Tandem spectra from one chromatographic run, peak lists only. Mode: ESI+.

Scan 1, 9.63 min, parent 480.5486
m/z	rel. int.
182.866	16
209.036	14
242.290	18
311.120	20
352.019	14
376.968	15
391.078	14
412.321	15
420.231	15
422.339	15
437.192	25
438.666	16
446.088	26
454.013	15
455.243	16
474.366	16
477.289	23
480.550	1000

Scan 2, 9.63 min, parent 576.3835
m/z	rel. int.
147.082	98
177.109	100
213.084	108
226.954	87
232.126	89
298.170	108
437.346	100
437.862	95
507.133	87
547.341	91
565.400	114
566.901	125
573.344	164
573.418	158
573.899	172
574.407	203
574.543	112
576.383	1000

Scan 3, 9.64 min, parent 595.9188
m/z	rel. int.
169.048	276
203.088	352
254.148	296
281.048	317
294.938	303
320.691	338
427.306	283
449.204	296
506.291	310
506.358	290
531.381	331
532.363	290
566.930	317
587.417	331
587.921	290
593.157	345
593.382	296
595.925	1000

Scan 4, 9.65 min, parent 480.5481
m/z	rel. int.
123.043	13
153.143	12
166.093	12
228.267	11
243.288	16
253.251	11
256.301	12
262.106	12
347.916	11
351.209	11
383.756	12
387.254	11
392.918	12
459.794	13
477.221	14
478.016	12
478.271	12
480.549	1000

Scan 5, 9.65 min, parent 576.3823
m/z	rel. int.
133.087	60
153.052	57
166.093	65
232.126	103
371.175	83
383.199	62
424.813	70
460.720	79
473.495	62
483.872	65
489.954	62
522.909	65
565.396	87
565.906	116
573.347	99
573.908	99
574.388	117
576.384	1000

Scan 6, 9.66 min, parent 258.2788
m/z	rel. int.
113.132	67
151.147	69
157.082	83
190.007	81
195.987	104
199.174	88
226.967	81
235.938	75
256.190	75
256.258	83
256.294	307
258.279	1000

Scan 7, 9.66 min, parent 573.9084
m/z	rel. int.
166.098	570
176.009	616
186.084	582
188.103	721
226.953	1000
235.208	582
243.176	721
260.880	570
305.212	535
336.262	582
439.258	570
447.105	535
486.353	547
533.503	547
565.873	570
565.911	570
570.462	616
573.902	640

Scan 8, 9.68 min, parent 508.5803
m/z	rel. int.
226.945	46
280.124	51
284.344	58
294.941	54
304.899	47
327.344	53
369.092	47
371.167	54
374.865	50
378.147	54
412.111	45
442.869	45
443.791	58
445.151	45
465.260	45
476.288	50
505.326	206
508.578	1000

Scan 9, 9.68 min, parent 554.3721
m/z	rel. int.
117.090	89
119.955	83
195.948	82
215.099	69
243.142	74
282.310	68
340.362	73
483.368	69
510.356	83
534.563	71
537.449	77
543.385	74
544.393	73
551.351	239
551.828	71
552.355	162
552.389	82
554.369	1000

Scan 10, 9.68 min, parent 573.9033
m/z	rel. int.
117.962	514
140.137	393
142.090	393
185.085	514
254.208	393
288.159	486
334.101	402
337.259	551
362.237	411
441.286	439
529.992	393
530.504	458
540.500	477
565.385	486
565.419	505
570.846	402
571.419	1000
573.898	794

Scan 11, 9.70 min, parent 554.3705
m/z	rel. int.
166.089	33
232.125	31
312.328	34
340.363	28
352.906	29
417.742	31
420.893	30
488.887	26
528.995	37
529.506	39
543.375	62
544.372	32
551.359	76
551.633	28
551.890	69
552.362	76
552.397	102
554.372	1000

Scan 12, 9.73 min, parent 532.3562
m/z	rel. int.
117.105	45
226.950	76
235.204	48
254.149	45
326.869	47
397.862	49
401.198	48
413.230	44
461.246	73
465.222	54
521.361	66
521.867	59
522.370	45
529.318	115
529.825	112
530.386	73
530.520	59
532.360	1000

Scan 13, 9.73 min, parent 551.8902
m/z	rel. int.
101.062	712
105.067	651
117.958	621
125.101	712
232.126	651
259.108	712
267.280	682
333.189	742
380.791	878
434.341	666
485.366	666
513.400	666
527.971	909
538.012	712
539.001	1000
543.900	788
549.349	651
550.257	712

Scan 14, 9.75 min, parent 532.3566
m/z	rel. int.
226.957	30
235.215	23
243.148	22
253.214	21
254.140	23
329.266	24
395.712	27
395.744	23
465.219	29
483.014	21
521.871	42
529.316	34
529.390	27
529.822	37
529.888	65
530.311	32
530.374	32
532.357	1000

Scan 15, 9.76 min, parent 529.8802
m/z	rel. int.
124.083	544
133.094	466
153.079	447
158.966	563
188.099	427
221.113	495
226.952	835
232.126	437
309.188	486
361.075	447
477.338	427
486.717	505
511.358	456
519.397	427
521.369	1000
522.372	505
527.383	651
528.293	437

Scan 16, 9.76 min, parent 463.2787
m/z	rel. int.
154.081	535
166.984	746
212.214	634
226.955	563
242.286	535
256.951	648
303.222	563
329.239	620
364.195	563
381.203	662
383.129	718
385.239	606
386.858	1000
394.901	620
399.299	718
460.293	690
461.271	859
461.346	831

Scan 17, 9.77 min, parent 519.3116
m/z	rel. int.
199.123	394
210.128	354
270.313	914
284.280	417
303.226	346
309.139	354
429.292	354
452.961	465
455.251	370
458.135	370
461.058	378
503.304	599
509.955	409
517.233	716
517.300	701
517.369	1000
517.558	527
519.312	914

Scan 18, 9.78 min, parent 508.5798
m/z	rel. int.
99.044	24
166.090	21
197.028	23
210.126	32
226.951	48
264.208	28
281.104	22
319.246	21
367.251	24
421.358	21
444.311	22
489.311	24
495.401	24
499.355	24
505.335	128
506.342	110
506.377	47
508.580	1000

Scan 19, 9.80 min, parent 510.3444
m/z	rel. int.
220.943	37
232.126	35
242.848	41
254.140	49
270.315	61
271.320	38
276.151	37
357.153	37
373.213	40
397.210	38
402.291	38
445.323	37
450.787	41
492.556	36
507.315	36
507.806	71
508.582	1000
510.345	865

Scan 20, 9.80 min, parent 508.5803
m/z	rel. int.
144.080	76
151.199	59
186.101	58
197.089	65
232.123	63
271.317	58
313.067	60
337.069	69
371.148	67
373.212	156
407.204	59
459.239	68
470.179	62
475.463	60
505.334	327
505.434	64
506.340	185
508.580	1000

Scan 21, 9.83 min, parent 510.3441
m/z	rel. int.
100.992	41
144.073	36
242.280	33
297.326	39
308.898	36
369.937	36
377.037	42
399.271	33
418.014	35
419.101	32
441.443	41
443.288	52
499.817	34
507.312	48
507.807	35
508.325	37
508.581	1000
510.343	625

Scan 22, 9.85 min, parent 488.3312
m/z	rel. int.
216.924	83
244.149	75
254.141	93
286.145	75
314.735	75
347.170	77
351.688	78
401.207	117
413.255	86
423.964	78
477.343	91
481.255	78
485.800	86
486.094	83
486.291	73
486.373	80
486.787	78
488.332	1000

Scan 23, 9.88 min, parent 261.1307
m/z	rel. int.
173.027	70
205.124	77
228.128	64
258.008	62
258.285	85
259.070	69
259.125	64
259.279	261
259.320	72
261.131	1000

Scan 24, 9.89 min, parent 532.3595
m/z	rel. int.
113.098	303
123.079	317
123.941	276
156.024	276
226.952	586
293.092	283
311.141	352
361.121	386
396.917	345
453.792	331
461.105	310
467.275	297
487.341	331
491.227	345
492.133	407
518.386	283
529.320	297
532.355	1000

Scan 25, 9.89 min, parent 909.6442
m/z	rel. int.
226.952	166
280.901	120
316.192	116
321.869	107
352.904	102
498.900	132
499.907	125
508.566	148
523.600	125
535.458	177
561.413	98
634.876	102
643.764	118
702.866	130
794.798	132
877.537	107
878.988	114
909.651	1000

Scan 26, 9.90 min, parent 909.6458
m/z	rel. int.
90.977	60
158.969	66
216.922	66
226.952	126
291.969	62
294.938	66
336.930	95
362.919	63
384.263	62
396.909	65
421.292	80
462.264	60
740.432	75
797.589	60
821.770	72
861.048	75
905.702	66
909.644	1000

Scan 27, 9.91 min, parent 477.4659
m/z	rel. int.
141.138	211
175.041	193
185.890	211
240.274	193
242.283	224
256.301	263
271.019	219
271.311	197
345.278	184
372.154	246
387.320	180
429.284	456
435.524	206
441.275	211
457.381	193
458.821	202
460.485	180
475.292	1000

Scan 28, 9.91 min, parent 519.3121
m/z	rel. int.
105.073	243
121.082	210
173.082	238
198.116	248
214.152	276
222.150	238
227.963	224
231.105	220
261.160	252
270.320	355
287.139	355
430.290	290
457.790	229
485.295	234
517.213	523
517.243	248
517.370	691
519.306	1000

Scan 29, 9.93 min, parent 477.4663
m/z	rel. int.
109.097	356
161.137	651
179.176	318
199.131	341
218.917	379
229.103	326
242.290	394
265.179	341
419.224	364
429.284	326
441.760	326
444.290	333
444.806	356
445.302	371
474.292	333
475.103	348
475.287	1000
475.407	439

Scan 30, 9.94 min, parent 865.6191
m/z	rel. int.
165.015	84
226.949	299
262.899	97
283.934	110
324.247	84
339.181	86
368.182	95
459.853	86
535.474	151
574.799	99
596.345	86
602.128	103
680.885	108
795.230	88
821.440	97
862.588	86
862.701	120
865.620	1000

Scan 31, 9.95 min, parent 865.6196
m/z	rel. int.
148.992	61
226.951	161
231.135	58
242.930	113
300.705	62
320.860	77
323.230	61
385.368	62
483.150	58
494.573	58
595.884	60
660.807	64
681.955	59
730.829	67
733.430	58
861.668	61
863.280	57
865.619	1000

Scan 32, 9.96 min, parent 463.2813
m/z	rel. int.
138.034	140
171.098	131
205.184	128
226.961	145
271.157	125
306.893	128
313.201	187
365.147	122
386.291	154
393.204	145
394.217	157
419.281	119
419.379	122
437.741	134
446.331	140
460.204	134
461.271	1000
461.340	122

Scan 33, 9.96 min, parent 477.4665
m/z	rel. int.
228.228	505
302.222	505
326.908	528
343.136	956
368.988	538
374.271	494
379.391	571
400.179	615
405.247	637
430.292	725
439.229	538
441.271	736
444.307	462
457.330	626
474.769	659
475.316	1000
475.746	758
475.800	462

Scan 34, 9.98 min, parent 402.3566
m/z	rel. int.
66.988	53
142.985	55
200.096	55
228.234	50
233.085	59
262.290	61
265.961	60
283.262	249
284.269	96
312.297	54
313.271	50
350.240	49
366.107	49
399.312	161
400.067	65
400.335	102
400.378	80
402.357	1000

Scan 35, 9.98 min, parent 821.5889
m/z	rel. int.
164.925	108
205.124	97
282.822	125
328.111	95
346.781	106
362.305	89
363.944	89
428.282	89
442.886	93
542.328	136
583.853	93
629.413	91
689.763	91
799.209	91
817.616	93
819.450	106
819.575	136
821.595	1000

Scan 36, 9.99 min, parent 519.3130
m/z	rel. int.
151.037	296
184.887	243
191.921	284
225.114	260
232.174	284
263.238	260
270.316	491
271.314	402
274.045	302
354.225	272
429.286	266
461.357	260
489.300	272
516.340	266
516.401	485
517.301	355
517.371	1000
519.317	781

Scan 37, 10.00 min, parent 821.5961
m/z	rel. int.
113.057	45
226.951	98
256.176	40
265.076	50
348.874	41
430.906	56
488.857	46
489.108	43
492.093	44
515.933	42
522.622	42
615.905	40
616.152	42
670.182	45
794.360	42
819.469	47
819.571	110
821.592	1000

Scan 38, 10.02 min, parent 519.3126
m/z	rel. int.
182.121	254
198.124	265
270.320	238
291.078	243
316.227	254
319.872	243
325.140	238
385.212	286
386.389	265
407.839	335
459.303	249
485.177	313
512.115	243
517.136	319
517.271	276
517.302	351
517.365	1000
519.314	908

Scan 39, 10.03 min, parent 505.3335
m/z	rel. int.
133.089	39
144.085	41
165.017	37
200.056	34
216.919	44
226.116	48
226.955	60
301.212	34
312.198	39
343.232	41
350.896	37
414.769	37
437.228	53
439.146	48
467.163	40
502.370	44
503.292	73
505.335	1000

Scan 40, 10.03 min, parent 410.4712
m/z	rel. int.
123.118	181
184.890	181
191.152	186
256.220	199
268.799	177
273.715	217
301.135	553
338.419	221
347.203	199
353.319	177
371.166	310
372.170	221
395.366	190
407.305	195
408.052	195
408.196	243
408.281	332
410.470	1000

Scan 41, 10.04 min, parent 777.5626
m/z	rel. int.
151.076	104
221.116	92
226.953	87
231.057	79
258.983	83
342.336	85
362.912	152
386.166	96
392.949	96
413.268	92
617.284	81
643.451	81
660.301	81
681.518	83
725.507	87
775.470	115
775.526	120
777.562	1000

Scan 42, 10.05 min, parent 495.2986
m/z	rel. int.
209.077	7
221.137	8
226.954	46
270.319	7
288.920	8
300.898	7
312.321	11
357.137	9
362.929	18
392.271	7
426.245	7
475.394	8
478.837	7
492.549	19
492.776	8
493.296	11
493.549	11
495.301	1000

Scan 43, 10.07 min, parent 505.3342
m/z	rel. int.
174.118	61
187.794	59
301.214	66
305.133	62
357.145	66
385.157	70
401.442	61
417.252	120
424.144	68
437.243	63
438.231	63
438.255	88
439.166	66
442.156	63
474.314	57
481.122	64
503.331	179
505.332	1000

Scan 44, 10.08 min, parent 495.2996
m/z	rel. int.
108.083	32
164.062	27
184.887	27
226.951	80
279.159	31
284.293	27
288.916	49
289.918	27
326.157	29
361.794	27
362.923	36
384.708	39
425.309	30
426.331	33
463.283	31
493.325	41
493.551	36
495.299	1000

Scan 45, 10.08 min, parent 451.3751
m/z	rel. int.
170.989	52
180.978	61
202.873	55
218.075	65
243.931	61
299.037	59
302.693	79
334.968	51
385.175	57
386.175	65
409.175	53
413.265	222
414.262	74
424.493	74
434.333	52
448.304	144
449.316	106
451.374	1000

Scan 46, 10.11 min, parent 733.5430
m/z	rel. int.
132.988	51
184.892	49
199.123	53
200.953	51
236.133	50
298.081	51
311.211	58
312.181	50
355.200	49
451.384	57
459.256	48
516.119	54
623.401	48
687.235	51
729.460	60
729.517	53
731.082	59
733.541	1000

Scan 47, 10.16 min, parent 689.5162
m/z	rel. int.
226.951	144
242.928	84
275.140	88
293.208	94
443.166	125
469.799	94
486.910	98
498.902	84
506.402	119
519.315	92
587.455	90
619.867	96
621.419	117
643.461	100
645.396	88
685.556	107
686.974	94
689.515	1000

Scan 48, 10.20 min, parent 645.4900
m/z	rel. int.
142.940	79
182.987	67
220.137	62
226.950	66
230.150	75
234.948	72
271.179	62
339.184	67
358.158	62
378.890	62
403.134	74
439.145	64
467.258	66
581.359	66
582.233	84
582.396	72
643.375	77
645.489	1000

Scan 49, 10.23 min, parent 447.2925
m/z	rel. int.
90.977	42
151.998	40
167.110	38
226.950	103
242.925	83
243.945	61
261.137	39
362.165	38
381.308	48
398.166	39
444.361	61
444.449	70
445.249	117
445.278	123
445.324	72
445.357	48
445.784	46
447.294	1000

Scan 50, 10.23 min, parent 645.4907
m/z	rel. int.
124.039	88
152.108	88
156.917	86
158.963	171
213.112	90
271.901	109
283.988	96
285.213	92
371.154	232
388.237	100
422.883	90
465.216	88
587.460	104
587.532	102
600.449	88
643.378	134
643.458	102
645.491	1000

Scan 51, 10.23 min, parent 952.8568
m/z	rel. int.
158.959	68
200.961	84
226.949	162
273.064	70
337.924	65
352.904	81
473.729	70
493.891	67
494.564	1000
495.572	221
496.569	106
498.928	67
519.156	65
568.940	67
582.795	67
628.135	73
835.284	79
884.270	68

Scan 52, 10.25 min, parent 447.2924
m/z	rel. int.
108.079	31
161.129	39
163.965	32
195.163	34
226.954	103
242.928	57
299.081	33
309.055	35
381.292	40
413.372	41
444.300	47
444.346	42
444.409	37
445.054	52
445.167	37
445.242	105
445.363	45
447.292	1000

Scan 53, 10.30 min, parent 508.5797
m/z	rel. int.
142.064	14
167.035	14
176.138	13
198.999	13
306.892	30
371.166	37
372.163	20
373.116	14
395.190	12
395.815	14
439.154	29
440.149	15
459.209	16
505.332	232
505.812	13
506.335	116
506.571	25
508.583	1000

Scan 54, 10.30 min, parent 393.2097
m/z	rel. int.
80.992	85
124.945	83
149.019	61
165.048	70
167.033	76
225.174	71
226.948	66
255.285	76
257.123	70
313.162	111
325.065	71
347.341	76
353.073	80
357.352	81
362.181	71
391.263	85
391.436	63
393.210	1000

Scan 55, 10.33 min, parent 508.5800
m/z	rel. int.
184.887	49
186.884	24
226.952	25
256.296	41
306.893	36
371.128	32
371.168	49
373.925	27
439.155	35
440.059	25
440.163	34
441.310	28
444.202	51
505.330	187
506.339	121
506.379	43
506.562	27
508.582	1000

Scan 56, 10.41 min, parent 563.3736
m/z	rel. int.
51.908	87
155.068	84
156.034	79
184.892	84
226.952	130
268.319	83
330.846	97
362.926	187
430.917	81
560.362	120
560.407	152
561.245	106
561.324	130
561.365	109
561.398	244
561.467	101
561.851	101
563.377	1000

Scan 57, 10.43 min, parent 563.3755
m/z	rel. int.
158.963	188
226.950	335
257.931	120
294.939	116
311.313	97
353.233	101
357.153	112
360.172	110
362.922	139
380.985	97
430.911	165
449.364	110
466.510	103
520.291	112
560.446	103
561.316	129
561.391	403
563.377	1000

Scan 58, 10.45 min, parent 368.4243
m/z	rel. int.
97.101	56
139.051	39
184.886	39
200.981	29
233.800	43
240.929	34
252.880	36
283.266	38
301.204	26
309.188	30
312.304	30
324.334	33
327.099	38
329.239	44
343.166	30
366.274	26
366.374	32
368.427	1000

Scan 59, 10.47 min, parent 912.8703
m/z	rel. int.
145.020	62
226.953	126
242.925	66
243.922	60
377.273	71
420.292	90
429.296	65
439.154	62
487.701	61
491.277	62
491.894	62
494.566	1000
495.567	368
496.566	90
522.604	99
641.398	66
909.595	86
910.644	123

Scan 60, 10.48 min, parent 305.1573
m/z	rel. int.
167.113	73
189.993	67
190.084	54
212.237	70
231.132	54
288.138	52
303.108	55
305.157	1000

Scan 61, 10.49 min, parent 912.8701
m/z	rel. int.
158.963	54
226.952	203
242.929	39
276.022	40
362.921	52
403.078	40
430.914	81
488.867	38
494.565	1000
495.570	364
496.568	90
497.572	49
498.191	38
522.607	69
523.597	61
909.652	52
910.533	47
910.659	53

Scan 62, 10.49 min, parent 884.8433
m/z	rel. int.
129.989	90
158.963	92
226.949	141
227.066	90
320.855	104
341.354	86
343.129	98
347.979	108
387.199	110
445.890	98
457.105	88
494.564	1000
495.567	843
523.301	106
523.600	112
546.303	100
753.198	98
883.318	94

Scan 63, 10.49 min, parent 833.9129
m/z	rel. int.
129.989	49
148.075	49
174.944	44
226.951	110
247.112	43
288.930	41
301.140	73
310.204	43
413.278	91
416.774	52
423.035	43
430.922	55
481.554	45
494.564	1000
495.571	411
496.582	44
699.067	42
831.557	43

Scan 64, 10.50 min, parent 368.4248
m/z	rel. int.
82.918	13
111.044	13
115.085	13
195.127	14
207.150	14
234.095	15
251.130	13
252.874	33
277.058	16
284.182	13
324.326	15
326.338	13
328.197	14
329.089	14
354.308	14
366.145	13
366.218	17
368.425	1000

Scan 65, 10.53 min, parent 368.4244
m/z	rel. int.
175.023	15
184.886	28
194.119	15
197.981	20
252.876	55
254.875	15
272.262	15
283.276	16
301.210	22
302.203	16
320.874	17
324.324	23
328.227	18
329.114	14
333.996	14
354.001	14
365.320	15
368.425	1000

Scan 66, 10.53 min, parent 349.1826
m/z	rel. int.
117.069	76
158.963	73
235.134	85
260.896	71
271.134	55
283.314	55
288.889	56
306.255	90
310.306	58
311.114	126
333.309	71
346.314	90
347.133	71
347.171	73
347.201	111
349.185	1000

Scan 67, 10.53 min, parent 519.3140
m/z	rel. int.
140.078	106
145.020	102
212.103	108
212.141	102
229.109	124
268.939	102
270.314	204
287.147	102
305.135	110
311.183	114
371.286	114
379.375	100
429.277	110
485.672	108
516.353	108
517.292	222
517.368	359
519.315	1000

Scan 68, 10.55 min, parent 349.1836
m/z	rel. int.
157.074	66
256.836	63
272.261	75
334.290	84
346.751	84
347.140	62
347.177	121
347.254	49
349.184	1000

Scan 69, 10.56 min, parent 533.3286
m/z	rel. int.
125.056	96
182.191	79
221.137	113
226.883	77
232.135	119
277.177	83
284.293	138
316.213	141
328.097	87
487.320	109
503.277	94
521.858	98
531.284	96
531.302	85
531.342	185
531.375	330
531.571	83
533.335	1000

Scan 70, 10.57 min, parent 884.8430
m/z	rel. int.
265.085	63
306.897	67
359.874	63
362.925	67
373.244	69
404.910	74
441.288	108
494.567	1000
495.567	456
496.572	108
522.591	124
523.592	99
524.275	88
583.872	64
591.264	85
608.292	77
752.896	69
882.597	70

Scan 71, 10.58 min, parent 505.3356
m/z	rel. int.
184.890	35
251.224	45
270.318	39
287.146	39
370.329	36
371.158	96
388.849	40
391.857	36
425.366	37
437.173	41
440.147	41
441.301	85
484.156	46
502.276	36
503.245	42
503.288	128
503.328	143
505.334	1000

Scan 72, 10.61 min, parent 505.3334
m/z	rel. int.
140.993	36
148.934	42
214.111	41
218.084	44
270.318	36
346.781	36
353.245	65
371.159	51
389.277	42
389.851	48
437.235	99
439.220	44
441.289	86
456.841	43
459.299	49
475.108	37
503.314	114
505.336	1000

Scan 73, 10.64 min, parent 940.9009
m/z	rel. int.
158.969	89
174.941	90
200.953	90
226.947	135
329.147	81
329.891	94
362.926	117
379.937	81
441.291	116
459.405	84
470.913	83
494.563	81
522.600	1000
523.603	440
524.590	214
532.285	84
572.168	81
681.274	89

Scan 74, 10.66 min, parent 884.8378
m/z	rel. int.
294.938	68
352.908	65
430.917	90
438.498	73
466.535	92
494.566	1000
495.568	271
496.579	112
496.987	68
522.602	101
523.603	82
541.383	62
544.007	70
579.776	90
608.279	70
611.293	69
668.328	73
815.455	69

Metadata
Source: Cyanobacteria
Mass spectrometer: maXis
Study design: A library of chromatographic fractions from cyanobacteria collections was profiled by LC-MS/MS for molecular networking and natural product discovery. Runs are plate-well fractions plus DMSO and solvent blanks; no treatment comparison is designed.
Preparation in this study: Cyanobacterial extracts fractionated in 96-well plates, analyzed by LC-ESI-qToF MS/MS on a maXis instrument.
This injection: method: LC-ESI-qToF MS/MS, maXis
Title: Cyanobacteria
